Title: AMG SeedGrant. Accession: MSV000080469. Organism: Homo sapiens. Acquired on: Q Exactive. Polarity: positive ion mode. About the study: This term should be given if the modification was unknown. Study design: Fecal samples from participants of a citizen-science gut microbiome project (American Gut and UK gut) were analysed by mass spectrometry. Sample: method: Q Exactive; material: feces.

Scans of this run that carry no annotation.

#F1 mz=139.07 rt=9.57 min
strong (>30%): 98.048
medium (5-30%): 122.071 139.074
weak (<5%): 81.045 96.081 97.064 97.076 98.072 99.043 111.092 112.051 112.087 122.080 122.097

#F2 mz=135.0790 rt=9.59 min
strong (>30%): 93.045 94.053 135.079
medium (5-30%): 84.032
weak (<5%): 81.045 82.053 83.025 95.061 107.085 108.069

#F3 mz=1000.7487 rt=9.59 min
strong (>30%): 227.200 255.232 1000.749
medium (5-30%): 89.060
weak (<5%): 95.087 133.086 215.124 243.814 243.951 341.804 359.281 387.308 693.800 794.937

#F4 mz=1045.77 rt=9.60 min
strong (>30%): 227.200 255.231 256.235 1045.778
medium (5-30%): 228.204 283.264
weak (<5%): 89.060 133.086 199.170 200.172 284.267 699.011 729.823 970.607

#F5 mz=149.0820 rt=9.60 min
strong (>30%): 108.068 149.082
medium (5-30%): 107.061 121.028 122.071 140.082
weak (<5%): 81.045 83.061 85.040 109.063 132.056

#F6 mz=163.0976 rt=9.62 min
strong (>30%): 81.045 82.053 122.071 123.079 163.098
medium (5-30%): 98.072 136.087 140.082
weak (<5%): 95.061 97.076 107.061 121.076 146.071

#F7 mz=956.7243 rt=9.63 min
strong (>30%): 227.200 255.232 956.723
weak (<5%): 89.060 117.091 133.086 199.169 271.227 283.264

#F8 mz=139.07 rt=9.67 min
strong (>30%): 98.048
medium (5-30%): 122.071 139.074
weak (<5%): 81.045 97.076 98.072 99.043 111.092 116.972 122.097

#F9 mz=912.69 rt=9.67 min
strong (>30%): 227.200 255.231 912.697
weak (<5%): 89.060 133.086 199.169 283.263 299.258 359.279

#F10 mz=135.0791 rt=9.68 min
strong (>30%): 93.045 94.053 135.079
medium (5-30%): 84.032
weak (<5%): 81.045 82.053 83.024 95.061 107.086 108.068

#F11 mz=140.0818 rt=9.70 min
strong (>30%): 98.072 99.056 122.071 140.082
medium (5-30%): 81.022 97.076 116.972 123.055 123.092
weak (<5%): 81.045 82.066 99.092 100.063 111.092

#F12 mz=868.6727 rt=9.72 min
strong (>30%): 227.200 255.232 868.671
medium (5-30%): 199.169 283.263
weak (<5%): 89.060 101.060 117.091 393.372

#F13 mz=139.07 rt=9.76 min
strong (>30%): 98.048
medium (5-30%): 122.071 139.074
weak (<5%): 81.045 96.081 97.064 97.077 98.072 99.043 112.051 112.087 122.080 122.097

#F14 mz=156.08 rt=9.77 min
strong (>30%): 98.048 110.072 139.074
medium (5-30%): 114.066 156.076
weak (<5%): 97.076 98.097 115.050 123.079 138.066 139.123

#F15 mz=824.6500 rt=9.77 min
strong (>30%): 227.200 255.231 824.645
medium (5-30%): 87.045 199.169 283.263 393.374
weak (<5%): 117.091 133.086 145.086 175.133 203.128 233.175 299.259

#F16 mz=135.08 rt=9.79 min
strong (>30%): 93.045 94.053 135.079
medium (5-30%): 84.032
weak (<5%): 82.053 83.025 95.061 107.086 108.068

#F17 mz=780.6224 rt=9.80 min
strong (>30%): 227.200 255.231 780.620
medium (5-30%): 117.091 199.169 283.263 393.374
weak (<5%): 87.045 89.060 115.076 133.086 170.117 271.226 736.223

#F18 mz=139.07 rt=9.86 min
strong (>30%): 98.048
medium (5-30%): 122.071 139.074
weak (<5%): 81.045 96.081 97.064 97.076 98.072 98.080 99.043 111.092 112.051 112.087 122.097

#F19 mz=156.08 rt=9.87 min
strong (>30%): 98.048 110.072 139.074
medium (5-30%): 114.067 156.077
weak (<5%): 97.076 98.097 99.056 111.092 115.051 123.080 138.066 139.123 141.054

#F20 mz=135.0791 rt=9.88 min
strong (>30%): 93.045 94.053 135.079
medium (5-30%): 84.032
weak (<5%): 81.045 82.053 83.025 95.061 107.086 108.069

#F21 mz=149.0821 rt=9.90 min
strong (>30%): 108.068 149.082
medium (5-30%): 81.045 85.040 107.061 121.029 122.071 140.082
weak (<5%): 83.061 95.061 109.063

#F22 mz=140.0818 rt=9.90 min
strong (>30%): 98.072 99.056 122.071 140.082
medium (5-30%): 97.076 116.972 123.092
weak (<5%): 81.021 81.045 82.066 99.092 100.063 111.092 123.055

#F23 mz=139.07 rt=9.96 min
strong (>30%): 98.048
medium (5-30%): 97.076 122.072 139.074
weak (<5%): 81.045 96.081 97.064 98.072 99.043 111.092 112.051 112.087 122.080 122.096

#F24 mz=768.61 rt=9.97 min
strong (>30%): 357.278 715.565
medium (5-30%): 195.138 339.268 359.294 375.289 733.573
weak (<5%): 135.117 149.132 167.107 243.210 275.199 323.272 341.284

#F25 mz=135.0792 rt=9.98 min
strong (>30%): 93.045 94.053 135.079
medium (5-30%): 84.032
weak (<5%): 81.045 82.053 83.024 93.071 95.061 107.086 108.056 108.068

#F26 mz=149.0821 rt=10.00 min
strong (>30%): 108.068 149.082
medium (5-30%): 85.040 107.061 121.029 122.071 140.082
weak (<5%): 81.045 83.061 95.061 109.063 132.056

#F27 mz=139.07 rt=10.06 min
strong (>30%): 98.048
medium (5-30%): 122.072 139.074
weak (<5%): 81.045 96.056 97.064 97.076 98.072 98.080 99.043 112.050 112.087 116.972 122.097

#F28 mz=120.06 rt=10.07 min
strong (>30%): 79.030 93.045
medium (5-30%): 105.070

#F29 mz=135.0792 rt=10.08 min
strong (>30%): 93.045 94.053 135.079
medium (5-30%): 84.032
weak (<5%): 82.053 83.025 95.061 107.049 107.086 108.069 120.056

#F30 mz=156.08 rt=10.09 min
strong (>30%): 98.048 110.072 139.074
medium (5-30%): 114.066 156.076
weak (<5%): 97.076 98.097 111.092 115.050 138.066 139.123
